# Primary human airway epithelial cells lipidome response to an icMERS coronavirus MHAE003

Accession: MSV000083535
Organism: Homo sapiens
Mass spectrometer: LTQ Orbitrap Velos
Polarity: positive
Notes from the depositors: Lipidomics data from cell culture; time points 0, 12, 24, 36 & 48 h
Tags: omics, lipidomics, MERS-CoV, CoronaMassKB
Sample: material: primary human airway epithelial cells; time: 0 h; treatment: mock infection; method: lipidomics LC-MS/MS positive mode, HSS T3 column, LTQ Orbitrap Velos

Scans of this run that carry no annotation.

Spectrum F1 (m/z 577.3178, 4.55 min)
<peaks>
- 195.097 289
- 253.142 526
- 255.099 283
- 311.198 554
- 313.145 340
- 371.255 473
- 385.255 445
- 445.302 510
- 503.373 999
- 545.435 233
</peaks>

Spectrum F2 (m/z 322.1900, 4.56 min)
<peaks>
- 138.070 999
- 139.078 239
- 141.183 124
- 155.187 128
- 265.225 229
- 287.238 743
- 290.238 202
- 294.173 138
- 304.245 896
- 305.287 514
</peaks>

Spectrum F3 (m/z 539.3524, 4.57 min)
<peaks>
- 123.002 313
- 181.087 382
- 215.091 934
- 409.302 140
- 427.310 161
- 445.260 498
- 463.288 999
- 481.291 332
- 521.432 195
- 522.251 265
</peaks>

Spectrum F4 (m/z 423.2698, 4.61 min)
<peaks>
- 291.302 129
- 295.306 156
- 311.239 154
- 329.237 236
- 347.349 400
- 363.311 191
- 365.287 646
- 387.457 143
- 391.197 113
- 405.308 999
</peaks>

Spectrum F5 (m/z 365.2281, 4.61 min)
<peaks>
- 123.053 211
- 169.193 115
- 227.165 136
- 233.163 129
- 265.191 149
- 293.257 296
- 305.332 295
- 307.261 369
- 329.247 191
- 347.247 999
</peaks>

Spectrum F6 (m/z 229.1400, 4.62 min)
<peaks>
- 123.080 79
- 156.170 84
- 169.146 138
- 171.111 137
- 183.132 284
- 193.113 167
- 201.117 80
- 210.167 83
- 211.113 999
- 212.091 155
</peaks>

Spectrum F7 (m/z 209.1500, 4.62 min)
<peaks>
- 113.060 29
- 127.072 37
- 135.080 38
- 139.072 583
- 149.096 31
- 163.111 33
- 167.106 40
- 191.106 44
- 191.143 28
- 209.151 999
</peaks>

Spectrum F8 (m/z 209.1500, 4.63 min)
<peaks>
- 113.031 48
- 135.108 65
- 139.065 999
- 149.062 86
- 151.056 105
- 163.074 108
- 167.076 149
- 173.161 47
- 181.130 42
- 191.143 765
</peaks>

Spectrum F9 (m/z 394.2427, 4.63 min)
<peaks>
- 112.996 69
- 123.135 86
- 125.022 56
- 141.044 66
- 209.030 206
- 282.150 53
- 359.320 83
- 362.246 88
- 376.202 361
- 377.210 999
</peaks>

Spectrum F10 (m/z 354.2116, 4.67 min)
<peaks>
- 138.177 158
- 221.142 119
- 222.170 218
- 236.090 133
- 280.234 116
- 296.248 189
- 319.106 588
- 322.266 189
- 336.241 999
- 337.254 204
</peaks>

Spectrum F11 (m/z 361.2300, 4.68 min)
<peaks>
- 123.142 147
- 155.114 169
- 195.178 144
- 213.118 329
- 255.312 254
- 271.170 328
- 273.226 139
- 287.184 375
- 343.319 999
- 344.267 385
</peaks>

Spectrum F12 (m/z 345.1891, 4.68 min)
<peaks>
- 123.041 115
- 137.057 114
- 139.073 226
- 183.062 112
- 195.098 190
- 197.078 127
- 213.109 172
- 255.120 282
- 271.094 161
- 345.188 999
</peaks>

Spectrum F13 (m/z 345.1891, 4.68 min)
<peaks>
- 139.093 288
- 197.096 424
- 213.214 469
- 253.218 275
- 255.157 584
- 271.137 999
- 299.224 370
- 313.255 250
- 327.294 688
- 328.264 245
</peaks>

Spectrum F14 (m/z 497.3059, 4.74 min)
<peaks>
- 195.011 161
- 239.105 190
- 271.133 363
- 315.086 197
- 421.359 261
- 423.165 149
- 437.300 317
- 439.307 329
- 465.277 999
- 479.489 349
</peaks>

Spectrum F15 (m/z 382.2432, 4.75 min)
<peaks>
- 97.083 145
- 123.130 121
- 140.113 999
- 141.119 161
- 283.314 196
- 289.242 94
- 308.350 123
- 346.209 98
- 364.258 721
- 365.287 308
</peaks>

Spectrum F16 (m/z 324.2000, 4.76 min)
<peaks>
- 98.120 66
- 250.261 57
- 253.245 138
- 267.217 55
- 278.319 85
- 292.292 73
- 305.713 97
- 306.319 999
- 307.252 266
- 309.385 56
</peaks>

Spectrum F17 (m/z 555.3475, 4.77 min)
<peaks>
- 123.014 346
- 181.116 251
- 215.062 345
- 443.241 237
- 461.221 441
- 479.198 999
- 481.347 233
- 495.356 420
- 497.324 582
- 537.369 591
</peaks>

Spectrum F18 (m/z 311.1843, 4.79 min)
<peaks>
- 123.108 232
- 140.139 253
- 193.131 161
- 237.104 184
- 251.258 173
- 253.271 466
- 265.204 152
- 279.241 212
- 293.146 999
- 294.234 191
</peaks>

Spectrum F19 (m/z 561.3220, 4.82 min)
<peaks>
- 195.104 319
- 253.149 628
- 255.196 190
- 297.220 191
- 311.221 845
- 369.275 992
- 427.342 443
- 429.331 518
- 441.348 296
- 487.382 999
</peaks>

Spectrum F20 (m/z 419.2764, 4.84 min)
<peaks>
- 157.134 487
- 197.129 298
- 213.039 487
- 255.128 498
- 263.213 357
- 271.186 536
- 327.232 300
- 345.158 668
- 387.206 413
- 401.319 999
</peaks>

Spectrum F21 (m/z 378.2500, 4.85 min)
<peaks>
- 123.066 250
- 141.087 173
- 155.152 239
- 157.079 177
- 185.147 323
- 243.209 230
- 285.255 186
- 343.332 817
- 360.278 999
- 361.230 705
</peaks>

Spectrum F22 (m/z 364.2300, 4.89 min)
<peaks>
- 111.096 238
- 113.063 263
- 123.093 287
- 290.263 220
- 293.255 846
- 294.218 460
- 304.349 256
- 329.275 473
- 346.283 999
- 347.273 796
</peaks>

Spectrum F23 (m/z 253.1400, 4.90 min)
<peaks>
- 123.045 155
- 153.063 73
- 193.138 90
- 195.099 260
- 207.203 89
- 211.128 64
- 217.102 102
- 221.116 102
- 235.120 999
- 236.040 67
</peaks>

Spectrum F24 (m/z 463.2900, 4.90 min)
<peaks>
- 123.041 381
- 137.056 389
- 139.073 318
- 140.143 457
- 195.098 726
- 255.119 999
- 256.122 835
- 257.123 446
- 389.169 398
- 389.212 334
</peaks>

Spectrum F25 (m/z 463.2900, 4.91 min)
<peaks>
- 255.149 479
- 256.150 507
- 269.167 314
- 329.237 374
- 369.345 371
- 388.369 345
- 389.254 638
- 405.349 468
- 445.359 999
- 446.230 712
</peaks>

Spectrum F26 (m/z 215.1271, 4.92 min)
<peaks>
- 97.069 481
- 123.073 200
- 155.143 120
- 157.133 164
- 169.185 136
- 179.137 151
- 180.172 180
- 187.130 157
- 197.090 999
- 198.214 303
</peaks>

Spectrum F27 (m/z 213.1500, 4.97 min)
<peaks>
- 138.078 72
- 153.106 293
- 155.102 135
- 156.976 91
- 167.108 290
- 168.122 154
- 177.165 121
- 185.139 834
- 195.113 999
- 196.039 52
</peaks>

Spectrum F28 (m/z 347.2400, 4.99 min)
<peaks>
- 217.263 122
- 219.237 131
- 273.255 165
- 289.210 228
- 311.240 201
- 312.338 141
- 315.166 180
- 319.284 114
- 329.346 999
- 330.275 463
</peaks>

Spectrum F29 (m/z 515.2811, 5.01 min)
<peaks>
- 251.125 143
- 253.141 172
- 309.166 164
- 311.182 165
- 325.162 118
- 367.242 148
- 383.203 338
- 441.245 331
- 455.261 200
- 515.280 999
</peaks>

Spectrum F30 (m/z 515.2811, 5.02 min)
<peaks>
- 251.148 168
- 253.152 212
- 309.197 297
- 311.202 310
- 325.205 185
- 367.264 441
- 383.268 946
- 427.321 276
- 441.301 861
- 455.332 999
</peaks>

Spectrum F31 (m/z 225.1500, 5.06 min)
<peaks>
- 140.133 188
- 147.127 168
- 161.153 91
- 162.155 180
- 165.147 373
- 179.177 168
- 180.170 100
- 183.162 185
- 189.188 136
- 207.177 999
</peaks>

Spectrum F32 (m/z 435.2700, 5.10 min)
<peaks>
- 143.037 295
- 281.188 732
- 293.217 648
- 361.307 319
- 365.366 438
- 377.230 550
- 403.225 391
- 417.401 999
- 418.301 334
- 426.871 776
</peaks>

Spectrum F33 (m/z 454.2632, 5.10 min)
<peaks>
- 97.065 810
- 99.044 435
- 123.080 437
- 140.142 999
- 142.169 395
- 156.138 388
- 176.082 359
- 194.073 359
- 263.123 366
- 446.742 358
</peaks>

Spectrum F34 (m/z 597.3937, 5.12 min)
<peaks>
- 180.986 180
- 214.995 344
- 239.139 138
- 255.187 120
- 273.049 327
- 485.248 124
- 503.322 653
- 521.306 999
- 539.353 251
- 579.441 103
</peaks>

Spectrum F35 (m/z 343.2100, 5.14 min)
<peaks>
- 183.172 185
- 195.133 232
- 197.081 180
- 209.162 248
- 239.136 201
- 255.129 999
- 269.117 328
- 283.220 379
- 311.294 202
- 325.194 943
</peaks>

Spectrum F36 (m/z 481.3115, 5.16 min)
<peaks>
- 123.025 90
- 157.007 174
- 215.027 170
- 353.181 76
- 369.345 239
- 387.248 608
- 405.232 999
- 422.677 78
- 423.339 529
- 463.374 186
</peaks>

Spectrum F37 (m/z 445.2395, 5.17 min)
<peaks>
- 181.033 267
- 195.090 553
- 237.122 114
- 239.090 121
- 253.130 550
- 255.129 189
- 311.170 306
- 313.171 524
- 371.215 999
- 385.253 447
</peaks>

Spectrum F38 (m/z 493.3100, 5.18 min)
<peaks>
- 267.258 210
- 285.153 218
- 329.244 209
- 343.214 237
- 399.147 227
- 417.378 203
- 419.202 375
- 435.303 999
- 461.377 261
- 475.361 719
</peaks>

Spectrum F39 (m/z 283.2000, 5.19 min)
<peaks>
- 140.090 79
- 195.060 57
- 207.079 172
- 223.115 95
- 225.144 75
- 237.143 113
- 247.111 103
- 251.122 155
- 265.112 999
- 265.846 85
</peaks>

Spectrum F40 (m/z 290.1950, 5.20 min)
<peaks>
- 113.149 70
- 155.026 60
- 169.173 114
- 171.147 125
- 226.992 148
- 245.188 120
- 255.166 301
- 271.333 53
- 272.163 410
- 273.166 999
</peaks>

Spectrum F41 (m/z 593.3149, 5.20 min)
<peaks>
- 181.083 492
- 195.099 531
- 253.140 479
- 255.119 590
- 313.162 507
- 327.177 316
- 329.157 289
- 387.200 408
- 519.273 257
- 593.307 999
</peaks>

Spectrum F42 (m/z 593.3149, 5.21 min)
<peaks>
- 253.112 378
- 255.036 387
- 313.162 349
- 327.143 455
- 329.146 288
- 387.212 541
- 401.252 392
- 445.287 335
- 461.282 600
- 519.350 999
</peaks>

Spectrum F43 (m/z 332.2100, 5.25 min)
<peaks>
- 113.059 443
- 115.074 277
- 123.080 295
- 128.911 265
- 131.070 400
- 140.143 831
- 141.147 505
- 169.085 555
- 221.149 999
- 314.176 326
</peaks>

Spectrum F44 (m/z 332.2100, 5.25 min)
<peaks>
- 113.042 73
- 127.104 54
- 169.103 109
- 171.060 52
- 185.128 97
- 255.210 54
- 269.168 63
- 297.163 220
- 314.273 408
- 315.163 999
</peaks>

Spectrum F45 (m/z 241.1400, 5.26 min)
<peaks>
- 99.102 42
- 111.055 180
- 140.102 46
- 155.131 34
- 181.121 43
- 195.051 78
- 205.075 102
- 209.137 105
- 223.113 999
- 224.067 46
</peaks>

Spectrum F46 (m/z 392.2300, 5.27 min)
<peaks>
- 97.015 256
- 99.121 195
- 111.110 198
- 113.052 467
- 123.046 286
- 169.057 225
- 329.190 336
- 357.177 913
- 374.242 999
- 375.190 753
</peaks>

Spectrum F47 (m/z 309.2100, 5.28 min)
<peaks>
- 117.039 260
- 123.109 161
- 175.103 380
- 193.158 145
- 233.160 190
- 249.304 132
- 251.178 536
- 263.178 131
- 273.202 230
- 291.245 999
</peaks>

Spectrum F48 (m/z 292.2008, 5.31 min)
<peaks>
- 115.007 61
- 209.103 274
- 221.067 999
- 222.136 274
- 234.140 96
- 256.172 88
- 257.134 43
- 273.177 71
- 274.168 596
- 275.104 198
</peaks>

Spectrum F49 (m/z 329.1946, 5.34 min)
<peaks>
- 123.020 214
- 183.059 295
- 197.042 407
- 211.116 233
- 255.111 391
- 269.129 615
- 271.184 194
- 297.186 904
- 311.176 999
- 312.264 267
</peaks>

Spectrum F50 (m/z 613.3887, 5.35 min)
<peaks>
- 181.032 271
- 215.151 349
- 356.118 246
- 357.276 303
- 358.192 290
- 519.372 464
- 537.350 999
- 553.469 305
- 555.514 417
- 595.563 307
</peaks>

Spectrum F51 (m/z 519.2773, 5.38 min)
<peaks>
- 181.083 363
- 195.098 522
- 239.125 217
- 253.140 481
- 255.119 519
- 311.182 264
- 313.162 491
- 387.201 225
- 445.241 257
- 519.270 999
</peaks>

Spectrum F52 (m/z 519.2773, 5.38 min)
<peaks>
- 195.080 323
- 253.122 495
- 255.116 549
- 311.254 280
- 313.162 584
- 327.200 460
- 371.221 398
- 387.230 417
- 445.287 999
- 487.353 197
</peaks>

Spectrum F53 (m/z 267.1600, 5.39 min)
<peaks>
- 123.053 216
- 140.122 166
- 154.100 97
- 169.083 218
- 203.144 67
- 209.157 277
- 221.143 108
- 231.210 92
- 235.169 63
- 249.181 999
</peaks>

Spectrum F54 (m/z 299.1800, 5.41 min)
<peaks>
- 169.187 130
- 171.078 150
- 193.201 51
- 199.150 66
- 211.221 100
- 253.290 300
- 263.278 158
- 267.130 138
- 281.179 999
- 282.029 62
</peaks>

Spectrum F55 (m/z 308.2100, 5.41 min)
<peaks>
- 99.085 132
- 155.177 105
- 179.191 65
- 248.230 72
- 250.183 195
- 262.319 74
- 272.315 75
- 290.202 999
- 291.202 182
- 293.201 93
</peaks>

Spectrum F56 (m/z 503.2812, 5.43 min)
<peaks>
- 181.083 194
- 195.099 452
- 239.125 220
- 253.140 546
- 297.166 174
- 311.182 504
- 369.224 180
- 371.205 210
- 429.245 391
- 503.280 999
</peaks>

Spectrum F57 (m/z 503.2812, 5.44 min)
<peaks>
- 181.014 157
- 195.079 486
- 239.118 149
- 253.130 616
- 297.179 124
- 311.202 682
- 369.228 365
- 371.226 426
- 429.299 999
- 443.346 341
</peaks>

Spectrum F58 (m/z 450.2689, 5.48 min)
<peaks>
- 97.052 41
- 109.017 39
- 113.066 42
- 123.007 106
- 387.250 65
- 392.252 71
- 415.262 141
- 418.325 35
- 432.315 325
- 433.243 999
</peaks>

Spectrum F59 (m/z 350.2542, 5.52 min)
<peaks>
- 113.126 54
- 123.061 54
- 266.251 67
- 287.299 66
- 292.252 999
- 293.127 73
- 315.288 92
- 322.220 68
- 332.269 756
- 333.237 225
</peaks>

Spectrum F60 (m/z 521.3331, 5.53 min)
<peaks>
- 214.967 147
- 339.218 303
- 409.301 121
- 427.267 220
- 445.226 254
- 447.282 179
- 463.343 177
- 485.402 999
- 489.370 346
- 503.308 450
</peaks>
